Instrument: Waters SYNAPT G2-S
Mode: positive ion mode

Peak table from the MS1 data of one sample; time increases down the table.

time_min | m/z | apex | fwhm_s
0.76 | 292.102 | 9.3e2 | 20
0.85 | 126.055 | 1.4e3 | 17
0.85 | 223.964 | 1.4e3 | 17
0.85 | 227.102 | 1.2e3 | 32
0.85 | 186.076 | 1.1e3 | 17
0.85 | 143.034 | 1.1e3 | 13
0.85 | 193.930 | 1.1e3 | 33
0.85 | 189.122 | 9.3e2 | 20
0.85 | 393.031 | 8.9e2 | 20
0.85 | 314.978 | 7.6e2 | 17
0.85 | 213.087 | 7.3e2 | 28
0.85 | 102.055 | 7.0e2 | 24
0.85 | 426.981 | 6.8e2 | 24
0.90 | 271.984 | 1.4e3 | 17
0.90 | 408.014 | 1.3e3 | 12
0.90 | 262.887 | 1.3e3 | 20
0.90 | 181.990 | 9.6e2 | 15
0.90 | 211.963 | 8.4e2 | 25
0.98 | 152.070 | 1.3e3 | 33
0.98 | 318.996 | 1.1e3 | 15
0.98 | 187.058 | 1.1e3 | 15
0.98 | 287.980 | 1.1e3 | 12
0.98 | 361.006 | 9.7e2 | 23
0.98 | 317.017 | 9.2e2 | 20
0.98 | 350.930 | 9.1e2 | 15
0.98 | 376.978 | 8.9e2 | 17
0.98 | 242.982 | 7.5e2 | 20
0.98 | 186.991 | 7.4e2 | 25
0.98 | 225.979 | 5.9e2 | 25
0.98 | 117.002 | 5.7e2 | 25
1.04 | 146.081 | 1.3e3 | 33
1.04 | 158.093 | 1.2e3 | 24
1.04 | 173.961 | 1.1e3 | 16
1.04 | 375.993 | 1.1e3 | 16
1.04 | 124.991 | 7.8e2 | 35
1.04 | 140.986 | 4.9e2 | 25
1.04 | 140.963 | 4.6e2 | 36
1.10 | 312.956 | 1.4e3 | 31
1.10 | 226.069 | 1.0e3 | 32
1.10 | 220.063 | 7.7e2 | 23
1.10 | 288.050 | 7.3e2 | 16
1.10 | 168.981 | 6.3e2 | 15
1.18 | 220.119 | 1.3e3 | 12
1.18 | 198.075 | 1.1e3 | 28
1.18 | 213.123 | 1.1e3 | 32
1.18 | 110.976 | 5.5e2 | 44
1.18 | 267.133 | 4.3e2 | 16
1.23 | 242.045 | 1.1e3 | 21
1.23 | 221.064 | 1.0e3 | 41
1.23 | 308.999 | 9.2e2 | 16
1.23 | 212.970 | 7.3e2 | 35
1.23 | 115.966 | 3.4e2 | 31
1.31 | 196.058 | 1.1e3 | 16
1.31 | 144.992 | 4.9e2 | 41
1.31 | 171.149 | 4.5e2 | 53
1.31 | 139.989 | 3.7e2 | 40
1.31 | 142.966 | 3.4e2 | 24
1.31 | 100.957 | 2.8e2 | 33
1.37 | 185.042 | 1.2e3 | 20
1.37 | 350.122 | 1.1e3 | 12
1.37 | 228.046 | 1.1e3 | 16
1.37 | 283.165 | 9.1e2 | 16
1.37 | 125.987 | 7.4e2 | 41
1.37 | 284.073 | 7.0e2 | 24
1.37 | 190.933 | 6.9e2 | 40
1.37 | 378.996 | 5.8e2 | 28
1.37 | 236.976 | 3.6e2 | 23
1.37 | 215.971 | 3.4e2 | 36
1.45 | 210.956 | 1.2e3 | 40
1.45 | 110.061 | 1.1e3 | 23
1.45 | 229.950 | 1.1e3 | 36
1.45 | 362.083 | 9.7e2 | 15
1.45 | 185.093 | 7.4e2 | 28
1.45 | 260.992 | 5.9e2 | 36
1.45 | 268.909 | 4.4e2 | 31
1.51 | 112.076 | 1.4e3 | 20
1.51 | 151.922 | 6.6e2 | 31
1.51 | 229.962 | 5.3e2 | 36
1.51 | 116.975 | 4.4e2 | 36
1.51 | 114.972 | 3.5e2 | 28
1.51 | 124.956 | 3.2e2 | 28
1.51 | 376.112 | 2.4e2 | 28
1.56 | 195.912 | 1.4e3 | 31
1.56 | 357.041 | 1.3e3 | 20
1.56 | 322.038 | 1.3e3 | 15
1.56 | 126.972 | 1.2e3 | 51
1.56 | 314.081 | 1.2e3 | 15
1.56 | 240.086 | 1.1e3 | 25
1.56 | 218.929 | 4.3e2 | 23
1.56 | 117.935 | 4.0e2 | 23
1.56 | 159.956 | 3.8e2 | 31
1.56 | 198.054 | 3.6e2 | 28
1.56 | 341.028 | 3.0e2 | 28
1.64 | 140.070 | 1.2e3 | 45
1.64 | 111.055 | 1.0e3 | 20
1.64 | 139.006 | 9.6e2 | 16
1.64 | 142.064 | 9.4e2 | 25
1.64 | 123.055 | 7.6e2 | 12
1.64 | 176.090 | 6.1e2 | 23
1.64 | 255.097 | 4.2e2 | 15
1.78 | 160.076 | 1.3e3 | 40
1.78 | 174.055 | 1.3e3 | 12
1.78 | 204.065 | 1.1e3 | 16
1.78 | 122.060 | 7.5e2 | 20
1.78 | 213.087 | 5.2e2 | 23
1.84 | 313.083 | 1.4e3 | 21
1.84 | 183.077 | 1.2e3 | 20
1.92 | 293.110 | 1.3e3 | 25
1.92 | 443.152 | 1.1e3 | 45
1.98 | 169.049 | 1.2e3 | 29
2.04 | 183.065 | 1.0e3 | 29
2.04 | 205.047 | 7.9e2 | 25
2.12 | 119.049 | 1.1e3 | 54
2.18 | 327.140 | 1.3e3 | 32
2.18 | 121.065 | 1.1e3 | 61
2.18 | 131.086 | 9.5e2 | 77
2.26 | 177.112 | 1.4e3 | 36
2.26 | 145.065 | 1.3e3 | 41
2.26 | 135.117 | 1.2e3 | 37
2.32 | 174.055 | 1.4e3 | 33
2.40 | 215.125 | 9.1e2 | 15
2.40 | 173.132 | 8.1e2 | 37
2.46 | 373.146 | 1.4e3 | 45
2.46 | 311.182 | 1.0e3 | 15
2.46 | 207.138 | 8.9e2 | 49
2.46 | 247.131 | 8.5e2 | 29
2.46 | 189.127 | 7.2e2 | 29
2.52 | 191.143 | 1.4e3 | 29
2.52 | 177.127 | 9.9e2 | 42
2.52 | 171.100 | 9.7e2 | 29
2.52 | 217.104 | 5.3e2 | 25
2.59 | 255.120 | 1.3e3 | 49
2.59 | 201.125 | 7.9e2 | 45
2.59 | 177.090 | 7.4e2 | 45
2.59 | 309.167 | 5.9e2 | 40
2.59 | 173.096 | 5.6e2 | 89
2.59 | 207.111 | 4.4e2 | 93
2.59 | 153.067 | 3.1e2 | 25
2.65 | 253.141 | 9.4e2 | 37
2.65 | 205.122 | 4.2e2 | 56
2.65 | 223.131 | 3.7e2 | 20
2.73 | 295.150 | 1.2e3 | 37
2.73 | 147.117 | 7.0e2 | 69
2.73 | 455.188 | 4.9e2 | 53
2.79 | 121.101 | 1.0e3 | 52
2.79 | 151.112 | 5.9e2 | 68
2.79 | 126.092 | 3.4e2 | 28
3.07 | 136.931 | 9.2e2 | 208
3.07 | 198.084 | 4.8e2 | 25
3.07 | 339.175 | 4.5e2 | 32
3.13 | 193.122 | 1.0e3 | 80
3.13 | 217.122 | 9.9e2 | 37
3.13 | 451.192 | 8.3e2 | 48
3.13 | 171.149 | 7.7e2 | 137
3.13 | 453.207 | 7.6e2 | 33
3.13 | 302.142 | 6.1e2 | 28
3.13 | 411.161 | 4.0e2 | 32
3.20 | 162.112 | 1.0e3 | 13
3.20 | 265.143 | 8.7e2 | 20
3.26 | 313.112 | 1.2e3 | 13
3.26 | 260.091 | 7.2e2 | 25
3.26 | 219.138 | 4.8e2 | 76
3.34 | 229.121 | 1.4e3 | 32
3.34 | 177.054 | 1.2e3 | 28
3.34 | 146.060 | 1.2e3 | 12
3.34 | 293.136 | 1.1e3 | 60
3.34 | 187.112 | 8.8e2 | 25
3.34 | 179.064 | 7.9e2 | 25
3.34 | 143.086 | 3.7e2 | 81
3.34 | 128.062 | 3.6e2 | 97
3.34 | 219.099 | 3.5e2 | 48
3.40 | 231.101 | 1.1e3 | 28
3.40 | 425.103 | 8.5e2 | 28
3.40 | 374.253 | 7.5e2 | 32
3.40 | 135.044 | 6.2e2 | 61
3.40 | 123.117 | 5.0e2 | 101
3.40 | 245.076 | 3.8e2 | 32
3.46 | 203.108 | 9.3e2 | 12
3.46 | 180.102 | 9.2e2 | 20
3.46 | 211.131 | 8.7e2 | 33
3.46 | 247.093 | 5.6e2 | 36
3.46 | 675.293 | 5.4e2 | 20
3.46 | 251.089 | 4.0e2 | 20
3.46 | 195.137 | 3.5e2 | 48
3.46 | 177.126 | 2.2e2 | 23
3.54 | 315.129 | 1.0e3 | 36
3.54 | 109.101 | 1.0e3 | 20
3.54 | 448.252 | 9.2e2 | 28
3.54 | 414.268 | 8.1e2 | 73
3.54 | 269.135 | 7.9e2 | 20
3.54 | 277.142 | 4.3e2 | 25
3.54 | 153.067 | 3.3e2 | 56
3.59 | 309.131 | 7.9e2 | 28
3.59 | 309.166 | 6.4e2 | 40
3.59 | 101.941 | 3.5e2 | 40
3.67 | 179.067 | 8.1e2 | 40
3.67 | 229.083 | 5.3e2 | 60
3.67 | 167.916 | 5.2e2 | 40
3.67 | 124.086 | 3.8e2 | 53
3.67 | 469.204 | 3.7e2 | 41
3.67 | 451.156 | 3.5e2 | 25
3.73 | 191.106 | 1.4e3 | 25
3.73 | 267.156 | 1.3e3 | 25
3.73 | 181.122 | 7.2e2 | 16
3.73 | 163.111 | 6.0e2 | 25
3.73 | 193.917 | 3.7e2 | 49
3.81 | 161.096 | 1.4e3 | 20
3.81 | 223.132 | 1.3e3 | 20
3.81 | 469.175 | 1.1e3 | 23
3.81 | 181.933 | 4.9e2 | 48
3.81 | 116.975 | 4.5e2 | 68
3.81 | 179.106 | 3.8e2 | 64
3.81 | 117.960 | 2.6e2 | 56
3.81 | 288.104 | 2.6e2 | 36
3.81 | 184.885 | 2.5e2 | 44
3.87 | 205.084 | 1.2e3 | 16
3.87 | 210.113 | 6.3e2 | 20
3.87 | 501.257 | 2.7e2 | 15
3.87 | 105.034 | 2.5e2 | 16
3.87 | 237.148 | 2.0e2 | 20
3.92 | 263.089 | 1.4e3 | 16
3.92 | 465.173 | 5.5e2 | 33
3.92 | 273.112 | 4.5e2 | 24
3.92 | 199.180 | 4.4e2 | 72
3.92 | 137.964 | 2.0e2 | 36
4.00 | 191.143 | 1.2e3 | 16
4.00 | 183.114 | 2.5e2 | 20
4.06 | 657.246 | 1.0e3 | 31
4.06 | 291.129 | 7.0e2 | 20
4.06 | 193.129 | 5.1e2 | 53
4.06 | 237.934 | 4.7e2 | 76
4.06 | 131.951 | 4.2e2 | 40
4.06 | 153.021 | 3.4e2 | 20
4.06 | 309.935 | 3.0e2 | 40
4.06 | 280.095 | 2.7e2 | 36
4.06 | 252.128 | 2.5e2 | 21
4.06 | 177.958 | 2.1e2 | 36
4.14 | 301.076 | 8.2e2 | 16
4.14 | 294.169 | 7.0e2 | 28
4.14 | 523.247 | 3.5e2 | 24
4.14 | 102.013 | 3.0e2 | 41
4.20 | 481.216 | 1.3e3 | 20
4.20 | 278.174 | 1.2e3 | 15
4.20 | 326.196 | 7.8e2 | 28
4.20 | 257.136 | 7.3e2 | 20
4.20 | 119.087 | 7.3e2 | 36
4.20 | 679.227 | 5.0e2 | 24
4.20 | 297.164 | 3.3e2 | 33
4.20 | 453.169 | 2.8e2 | 33
4.27 | 192.948 | 6.2e2 | 36
4.27 | 455.186 | 4.7e2 | 53
4.27 | 309.078 | 4.1e2 | 33
4.27 | 225.112 | 3.3e2 | 20
4.27 | 221.154 | 2.5e2 | 44
4.27 | 465.135 | 2.4e2 | 20
4.33 | 398.148 | 1.2e3 | 20
4.33 | 215.127 | 7.0e2 | 36
4.33 | 181.122 | 3.2e2 | 33
4.33 | 145.064 | 2.9e2 | 53
4.33 | 467.185 | 2.4e2 | 23
4.39 | 163.112 | 6.2e2 | 31
4.39 | 229.156 | 3.9e2 | 84
4.47 | 193.120 | 1.3e3 | 13
4.47 | 275.125 | 1.0e3 | 31
4.47 | 223.131 | 9.1e2 | 23
4.47 | 249.145 | 4.8e2 | 28
4.47 | 232.986 | 4.0e2 | 31
4.47 | 332.096 | 2.9e2 | 59
4.47 | 171.081 | 2.4e2 | 44
4.53 | 277.037 | 1.3e3 | 28
4.61 | 137.059 | 1.0e3 | 28
4.61 | 307.150 | 6.0e2 | 31
4.61 | 235.095 | 4.1e2 | 31
4.61 | 387.163 | 3.5e2 | 20
4.61 | 237.938 | 3.3e2 | 28
4.66 | 235.132 | 1.3e3 | 28
4.66 | 253.142 | 1.2e3 | 44
4.66 | 285.184 | 7.8e2 | 21
4.66 | 451.193 | 6.9e2 | 36
4.66 | 209.928 | 6.1e2 | 100
4.66 | 288.921 | 3.3e2 | 39
4.66 | 205.120 | 2.3e2 | 15
4.66 | 235.167 | 1.7e2 | 39
4.74 | 291.120 | 1.3e3 | 23
4.74 | 208.944 | 9.4e2 | 96
4.74 | 191.941 | 8.1e2 | 131
4.74 | 221.116 | 8.0e2 | 23
4.74 | 181.072 | 4.6e2 | 92
4.74 | 249.111 | 4.3e2 | 28
4.74 | 193.915 | 3.1e2 | 64
4.74 | 182.961 | 1.9e2 | 23
4.80 | 218.928 | 1.2e3 | 180
4.80 | 486.229 | 7.8e2 | 33
4.80 | 281.171 | 6.3e2 | 20
4.80 | 156.043 | 5.9e2 | 160
4.80 | 131.951 | 5.5e2 | 84
4.80 | 545.281 | 4.6e2 | 36
4.80 | 286.921 | 3.2e2 | 100
4.80 | 205.158 | 2.6e2 | 24
4.80 | 102.955 | 1.8e2 | 64
4.86 | 130.050 | 1.1e3 | 23
4.86 | 231.101 | 4.3e2 | 28
4.86 | 233.118 | 4.0e2 | 31
4.86 | 309.936 | 3.6e2 | 84
4.86 | 192.923 | 3.5e2 | 92
4.86 | 207.099 | 3.2e2 | 44
4.86 | 174.126 | 2.9e2 | 24
4.86 | 102.014 | 2.9e2 | 56
4.94 | 236.938 | 1.1e3 | 96
4.94 | 144.992 | 1.0e3 | 184
4.94 | 237.110 | 6.9e2 | 89
4.94 | 269.910 | 4.8e2 | 71
4.94 | 309.179 | 4.2e2 | 31
4.94 | 181.086 | 3.3e2 | 44
4.94 | 157.102 | 2.7e2 | 36
4.94 | 151.112 | 2.4e2 | 35
4.94 | 317.123 | 2.3e2 | 36
4.94 | 110.977 | 1.7e2 | 28
4.99 | 112.956 | 9.2e2 | 120
4.99 | 209.939 | 7.7e2 | 131
4.99 | 237.934 | 7.1e2 | 44
4.99 | 181.933 | 6.2e2 | 72
4.99 | 211.132 | 3.9e2 | 28
4.99 | 116.951 | 3.3e2 | 64
4.99 | 166.960 | 3.2e2 | 31
4.99 | 201.887 | 2.8e2 | 125
4.99 | 123.080 | 2.6e2 | 36
4.99 | 113.940 | 1.9e2 | 36
5.07 | 309.084 | 1.1e3 | 24
5.07 | 117.935 | 8.5e2 | 172
5.07 | 276.160 | 7.4e2 | 20
5.07 | 121.102 | 7.2e2 | 20
5.07 | 173.096 | 6.7e2 | 36
5.07 | 177.902 | 3.1e2 | 16
5.07 | 279.864 | 3.1e2 | 39
5.07 | 121.041 | 2.9e2 | 28
5.07 | 185.115 | 2.8e2 | 24
5.07 | 481.207 | 2.8e2 | 36
5.07 | 167.107 | 2.7e2 | 44
5.07 | 153.021 | 2.4e2 | 24
5.13 | 265.143 | 1.0e3 | 39
5.13 | 223.907 | 8.6e2 | 92
5.13 | 214.917 | 6.1e2 | 44
5.13 | 207.110 | 5.6e2 | 61
5.13 | 101.940 | 3.8e2 | 120
5.13 | 307.858 | 3.8e2 | 36
5.13 | 149.907 | 2.0e2 | 41
5.13 | 139.963 | 1.6e2 | 28
5.21 | 151.922 | 1.1e3 | 123
5.21 | 165.054 | 5.1e2 | 28
5.21 | 247.891 | 4.0e2 | 56
5.21 | 191.933 | 2.9e2 | 51
5.21 | 222.958 | 2.6e2 | 28
5.21 | 219.175 | 2.6e2 | 33
5.21 | 263.127 | 2.1e2 | 28
5.21 | 227.883 | 2.0e2 | 47
5.26 | 130.967 | 9.7e2 | 107
5.26 | 167.917 | 8.4e2 | 176
5.26 | 357.841 | 3.9e2 | 64
5.26 | 345.177 | 3.9e2 | 16
5.26 | 194.928 | 2.8e2 | 20
5.32 | 159.957 | 9.1e2 | 185
5.32 | 168.102 | 4.2e2 | 15
5.32 | 110.009 | 4.0e2 | 168
5.32 | 124.965 | 3.0e2 | 44
5.32 | 220.933 | 2.9e2 | 47
5.32 | 285.881 | 2.4e2 | 28
5.40 | 621.270 | 1.4e3 | 20
5.40 | 325.054 | 4.7e2 | 28
5.40 | 303.072 | 3.5e2 | 28
5.40 | 280.098 | 2.7e2 | 56
5.40 | 261.132 | 2.5e2 | 24
5.40 | 229.153 | 2.3e2 | 23
5.40 | 221.156 | 2.2e2 | 28
5.46 | 126.972 | 1.3e3 | 189
5.46 | 239.059 | 1.2e3 | 28
5.46 | 245.076 | 9.4e2 | 20
5.46 | 254.023 | 9.4e2 | 23
5.46 | 158.962 | 8.8e2 | 193
5.46 | 114.972 | 8.0e2 | 104
5.46 | 250.900 | 8.0e2 | 80
5.46 | 567.296 | 5.3e2 | 31
5.46 | 116.976 | 4.9e2 | 67
5.46 | 210.032 | 2.6e2 | 23
5.46 | 177.957 | 2.5e2 | 59
5.53 | 245.894 | 9.7e2 | 92
5.53 | 331.207 | 8.1e2 | 16
5.53 | 399.158 | 6.2e2 | 20
5.53 | 316.211 | 5.8e2 | 31
5.53 | 273.165 | 3.0e2 | 16
5.53 | 192.923 | 2.7e2 | 20
5.53 | 230.890 | 1.6e2 | 56
5.59 | 115.055 | 1.1e3 | 16
5.59 | 149.060 | 6.2e2 | 56
5.59 | 107.050 | 6.2e2 | 25
5.59 | 124.956 | 3.4e2 | 125
5.59 | 493.247 | 2.1e2 | 31
5.67 | 370.222 | 1.3e3 | 12
5.67 | 401.176 | 8.3e2 | 20
5.67 | 220.110 | 3.9e2 | 31
